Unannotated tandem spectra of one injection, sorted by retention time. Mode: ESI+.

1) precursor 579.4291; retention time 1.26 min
579.4222/1.00 521.3430/0.98 301.1404/0.64 184.0712/0.13 520.3390/0.09 570.9125/0.08 185.0761/0.05 562.2838/0.05 503.3336/0.03 452.1660/0.03 159.1359/0.02

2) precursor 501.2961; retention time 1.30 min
501.2948/1.00 59.0624/0.21 465.3680/0.02 484.3809/0.01 499.7026/0.01 483.3837/0.01 466.3683/0.01

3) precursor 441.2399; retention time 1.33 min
441.2387/1.00 59.0630/0.35 340.2072/0.24 424.3448/0.19 377.3378/0.10 274.1515/0.09 348.7240/0.09 161.1297/0.08 256.9793/0.08 423.3472/0.07 405.3291/0.07 387.3291/0.07 383.3063/0.07 155.0969/0.07 133.0595/0.06 133.0824/0.05 298.9431/0.05 119.0898/0.05 405.3508/0.04 221.1428/0.04 207.1732/0.04 89.0614/0.04

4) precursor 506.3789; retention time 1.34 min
506.3833/1.00 497.8646/0.35 365.2689/0.12 489.3541/0.08 59.0535/0.07 159.1384/0.07 498.3678/0.06 489.2232/0.05 191.1326/0.04 105.0716/0.04 453.3256/0.04 446.2226/0.04 489.2464/0.03 425.3241/0.03 292.7140/0.03 471.3506/0.03 205.1417/0.03 447.2473/0.03 103.0768/0.02 147.0996/0.02 319.2381/0.02 471.3239/0.02

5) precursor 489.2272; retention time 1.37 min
489.2276/1.00 59.0629/0.28 472.2845/0.10 249.1113/0.05 416.2126/0.05 119.0850/0.04 250.1138/0.04 471.3598/0.03 120.0897/0.03 418.3767/0.02 133.0671/0.02 415.2171/0.02 426.2413/0.02 282.1420/0.02 416.2308/0.02 471.2783/0.02 135.0784/0.02 177.1273/0.02 105.0722/0.02 375.1101/0.02 292.1585/0.02 303.2338/0.02

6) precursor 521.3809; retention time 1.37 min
184.0733/1.00 503.3337/0.64 185.0762/0.32 104.1077/0.22 519.6847/0.06 105.1105/0.06 124.9995/0.06 338.2780/0.05 86.0972/0.04 444.2591/0.03 258.1104/0.03 166.0623/0.02

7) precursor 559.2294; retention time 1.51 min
542.2073/1.00 559.2369/0.22 486.1437/0.16 524.4373/0.12 500.2213/0.10 430.0856/0.06 223.0501/0.05 297.1237/0.05 542.4501/0.05 335.1795/0.04 499.2224/0.04 279.1124/0.04 353.1886/0.03 541.3814/0.03 271.2068/0.03 506.4272/0.03 104.1076/0.03 215.1411/0.02 523.4281/0.02 373.2401/0.02 440.0917/0.02 541.4204/0.02

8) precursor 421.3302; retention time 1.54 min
361.1775/1.00 421.3360/1.00 403.3287/0.25 301.1989/0.16 231.0204/0.10 361.2748/0.09 403.2902/0.07 385.3135/0.07 375.3302/0.05 361.2400/0.05 326.0299/0.05 314.0045/0.05 295.1679/0.05 259.1470/0.04 404.2302/0.04 403.2293/0.04 361.2058/0.04 302.2112/0.04 301.1350/0.04 403.3647/0.03 330.1645/0.03 173.0935/0.03

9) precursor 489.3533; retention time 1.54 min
489.3528/1.00 416.2176/0.06 105.0704/0.05 418.3567/0.03 454.3778/0.03 369.1710/0.03 59.0635/0.03 239.1628/0.02 472.2723/0.02 472.4017/0.02 211.1296/0.02 321.2378/0.02 471.3640/0.01 301.2366/0.01 119.0474/0.01 471.3381/0.01 383.1444/0.01 119.0817/0.01 472.2939/0.01 265.1685/0.01 209.1192/0.01 472.3451/0.01

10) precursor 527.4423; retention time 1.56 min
527.4416/1.00 59.0625/0.20 484.2489/0.02 492.3712/0.02 510.3087/0.02 510.3820/0.02 496.3473/0.02 301.1411/0.01 467.3004/0.01 386.2745/0.01 491.3890/0.01 474.3718/0.01 184.0692/0.01 467.1859/0.01 467.2592/0.01 104.1076/0.01

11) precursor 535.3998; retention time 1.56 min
535.4003/1.00 476.2249/0.68 339.2520/0.14 475.2224/0.10 104.1067/0.09 162.9547/0.07 518.3908/0.06 59.0626/0.06 283.1890/0.05 105.1076/0.04 499.3698/0.04 517.3960/0.04 255.1550/0.03 475.3053/0.03 526.8794/0.03 313.2642/0.03

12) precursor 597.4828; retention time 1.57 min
597.4816/1.00 496.3409/0.20 59.0627/0.10 535.2932/0.03 184.0731/0.02 478.3433/0.02 319.2207/0.02 497.3286/0.01 537.3037/0.01 319.1081/0.01 301.1501/0.01 518.3229/0.01 595.5934/0.01 567.3023/0.01 318.1227/0.01 185.0760/0.01 580.3021/0.01 104.1091/0.01 580.4838/0.01 562.4769/0.01

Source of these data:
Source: Homo sapiens
Material: serum
Clinical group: fatty liver disease (NAFLD)
Method: positive mode QTOF
Time: 1 month
Treatment: subcutaneous leptin
Study: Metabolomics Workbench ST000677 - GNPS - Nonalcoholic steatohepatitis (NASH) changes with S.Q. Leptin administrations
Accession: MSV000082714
